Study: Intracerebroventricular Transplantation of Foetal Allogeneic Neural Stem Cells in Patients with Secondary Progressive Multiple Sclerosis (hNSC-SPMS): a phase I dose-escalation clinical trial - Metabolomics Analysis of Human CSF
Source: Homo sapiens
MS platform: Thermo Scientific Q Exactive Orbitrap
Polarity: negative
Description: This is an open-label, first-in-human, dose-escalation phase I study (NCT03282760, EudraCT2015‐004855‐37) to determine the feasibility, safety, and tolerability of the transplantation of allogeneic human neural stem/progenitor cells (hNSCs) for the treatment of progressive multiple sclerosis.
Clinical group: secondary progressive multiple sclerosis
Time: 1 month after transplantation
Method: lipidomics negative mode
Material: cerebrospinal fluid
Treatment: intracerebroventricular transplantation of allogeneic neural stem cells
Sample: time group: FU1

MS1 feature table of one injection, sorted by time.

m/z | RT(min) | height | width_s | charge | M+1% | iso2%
450.952 | 0.26 | 1.1e5 | 5 | - | - | -
772.687 | 0.26 | 1.1e5 | 6 | - | - | -
412.757 | 0.26 | 9.6e4 | 5 | - | - | -
746.647 | 0.26 | 9.4e4 | 5 | - | - | -
472.713 | 0.26 | 8.6e4 | 5 | - | - | -
310.990 | 0.28 | 1.2e5 | 9 | - | - | -
632.643 | 0.28 | 1.2e5 | 5 | - | - | -
714.646 | 0.28 | 1.1e5 | 5 | - | - | -
554.804 | 0.28 | 1.1e5 | 6 | - | - | -
554.828 | 0.28 | 1.1e5 | 6 | - | - | -
530.759 | 0.28 | 1.1e5 | 5 | - | - | -
474.996 | 0.28 | 1.1e5 | 8 | - | - | -
820.778 | 0.28 | 1.1e5 | 6 | - | - | -
728.904 | 0.28 | 1.1e5 | 9 | - | - | -
740.772 | 0.28 | 1.0e5 | 6 | - | - | -
796.731 | 0.28 | 1.0e5 | 8 | - | - | -
390.797 | 0.28 | 9.4e4 | 6 | - | - | -
588.942 | 0.28 | 9.3e4 | 9 | - | - | -
738.690 | 0.28 | 8.9e4 | 6 | - | - | -
516.725 | 0.28 | 8.9e4 | 5 | - | - | -
320.884 | 0.28 | 8.8e4 | 6 | - | - | -
688.605 | 0.28 | 8.8e4 | 5 | - | - | -
572.112 | 0.28 | 8.2e4 | 8 | - | - | -
332.865 | 0.28 | 7.9e4 | 6 | - | - | -
578.848 | 0.30 | 1.2e5 | 8 | - | - | -
554.718 | 0.30 | 1.2e5 | 6 | - | - | -
588.858 | 0.30 | 1.2e5 | 5 | - | - | -
239.077 | 0.30 | 1.2e5 | 11 | - | - | -
316.807 | 0.30 | 1.1e5 | 9 | - | - | -
786.862 | 0.30 | 1.1e5 | 6 | - | - | -
680.732 | 0.30 | 1.1e5 | 6 | - | - | -
498.842 | 0.30 | 1.1e5 | 6 | - | - | -
518.918 | 0.30 | 1.0e5 | 9 | - | - | -
704.777 | 0.30 | 9.9e4 | 8 | - | - | -
578.874 | 0.30 | 9.2e4 | 8 | - | - | -
600.726 | 0.30 | 9.0e4 | 5 | - | - | -
460.848 | 0.30 | 8.9e4 | 10 | - | - | -
348.967 | 0.30 | 8.8e4 | 10 | - | - | -
520.806 | 0.30 | 7.8e4 | 5 | - | - | -
354.912 | 0.30 | 7.8e4 | 9 | - | - | -
